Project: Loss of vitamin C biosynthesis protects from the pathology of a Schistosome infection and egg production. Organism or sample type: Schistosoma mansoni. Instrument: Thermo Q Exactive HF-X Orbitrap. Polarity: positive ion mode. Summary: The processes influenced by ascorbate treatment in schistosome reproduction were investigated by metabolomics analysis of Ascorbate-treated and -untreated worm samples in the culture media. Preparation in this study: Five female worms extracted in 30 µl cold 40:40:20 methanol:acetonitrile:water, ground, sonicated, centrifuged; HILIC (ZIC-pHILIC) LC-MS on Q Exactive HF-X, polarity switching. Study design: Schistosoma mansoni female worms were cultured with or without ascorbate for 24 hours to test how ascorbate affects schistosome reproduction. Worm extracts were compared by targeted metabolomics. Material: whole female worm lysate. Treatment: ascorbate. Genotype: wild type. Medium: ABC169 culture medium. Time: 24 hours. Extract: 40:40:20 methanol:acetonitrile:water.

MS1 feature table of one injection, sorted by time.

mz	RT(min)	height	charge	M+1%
505.174	8.68	1.2e5	-	-
404.187	8.68	9.2e4	-	-
806.565	8.68	7.7e4	-	-
664.114	8.68	7.4e4	-	-
527.179	8.68	5.7e4	-	-
123.081	8.68	5.5e4	-	-
84.081	8.70	1.0e6	-	-
284.084	8.70	3.9e5	-	-
127.039	8.70	3.8e5	-	-
300.058	8.70	3.6e5	-	-
93.045	8.70	3.4e5	-	-
157.073	8.70	2.8e5	-	-
158.165	8.70	2.8e5	-	-
298.100	8.70	2.3e5	-	-
187.107	8.70	1.6e5	-	-
223.064	8.70	1.6e5	-	-
376.181	8.70	1.6e5	-	-
919.071	8.70	1.6e5	-	-
887.939	8.70	1.5e5	2	112
950.932	8.70	1.5e5	-	-
888.319	8.70	1.4e5	-	-
886.342	8.70	1.3e5	-	-
70.066	8.70	1.2e5	-	-
405.198	8.70	1.1e5	-	-
333.168	8.70	1.0e5	-	-
633.220	8.70	9.9e4	-	-
99.044	8.70	8.1e4	-	-
487.242	8.70	8.0e4	-	-
367.065	8.70	7.8e4	-	-
504.191	8.70	6.9e4	-	-
180.086	8.70	6.3e4	-	-
112.087	8.72	1.3e6	-	-
170.092	8.72	4.4e5	-	-
349.102	8.72	4.0e5	-	-
247.139	8.72	2.0e5	-	-
804.186	8.72	1.5e5	-	-
499.213	8.72	1.5e5	-	-
888.193	8.72	1.5e5	-	-
284.052	8.72	1.3e5	-	-
270.147	8.72	1.3e5	-	-
390.197	8.72	1.3e5	-	-
96.063	8.72	1.3e5	-	-
474.217	8.72	1.2e5	-	-
126.102	8.72	9.6e4	-	-
421.172	8.72	6.3e4	-	-
232.140	8.74	2.1e6	1	6
223.074	8.74	1.2e6	-	-
338.613	8.74	9.5e5	-	-
158.081	8.74	1.7e5	-	-
503.130	8.74	1.3e5	-	-
273.590	8.74	1.3e5	-	-
804.557	8.74	1.3e5	-	-
259.092	8.74	1.1e5	-	-
347.166	8.74	1.0e5	-	-
156.087	8.74	8.8e4	-	-
134.027	8.74	8.4e4	-	-
242.076	8.75	8.1e5	-	-
88.021	8.75	2.6e5	-	-
598.033	8.75	2.0e5	-	-
318.176	8.75	1.5e5	-	-
245.056	8.75	1.3e5	-	-
510.192	8.75	1.2e5	-	-
187.071	8.75	1.2e5	-	-
212.039	8.75	1.1e5	-	-
885.841	8.75	9.8e4	-	-
172.152	8.75	9.6e4	-	-
95.085	8.75	8.1e4	-	-
582.059	8.77	6.4e5	1	19
320.020	8.77	1.4e5	-	-
173.020	8.77	1.1e5	-	-
313.175	8.77	9.6e4	-	-
673.227	8.77	7.9e4	-	-
118.083	8.79	2.2e5	-	-
212.088	8.79	1.4e5	-	-
804.308	8.79	1.3e5	-	-
604.040	8.79	1.1e5	-	-
156.083	8.79	8.3e4	-	-
78.956	8.79	7.7e4	-	-
341.217	8.79	6.1e4	-	-
289.161	8.81	5.4e5	-	-
459.206	8.81	1.8e5	-	-
278.994	8.81	9.5e4	-	-
87.044	8.81	6.9e4	-	-
595.231	8.81	6.8e4	-	-
265.111	8.83	2.2e6	1	9
122.071	8.83	1.3e6	1	7
456.161	8.83	6.7e5	1	20
573.249	8.83	4.1e5	1	28
144.047	8.83	4.1e5	-	-
376.170	8.83	1.7e5	-	-
331.053	8.83	1.6e5	-	-
729.617	8.83	1.1e5	-	-
951.153	8.83	1.0e5	-	-
950.594	8.83	8.5e4	-	-
82.065	8.83	8.0e4	-	-
88.039	8.83	7.9e4	-	-
715.056	8.83	7.7e4	-	-
559.157	8.83	7.5e4	-	-
202.179	8.83	7.4e4	-	-
335.073	8.85	2.1e6	1	8
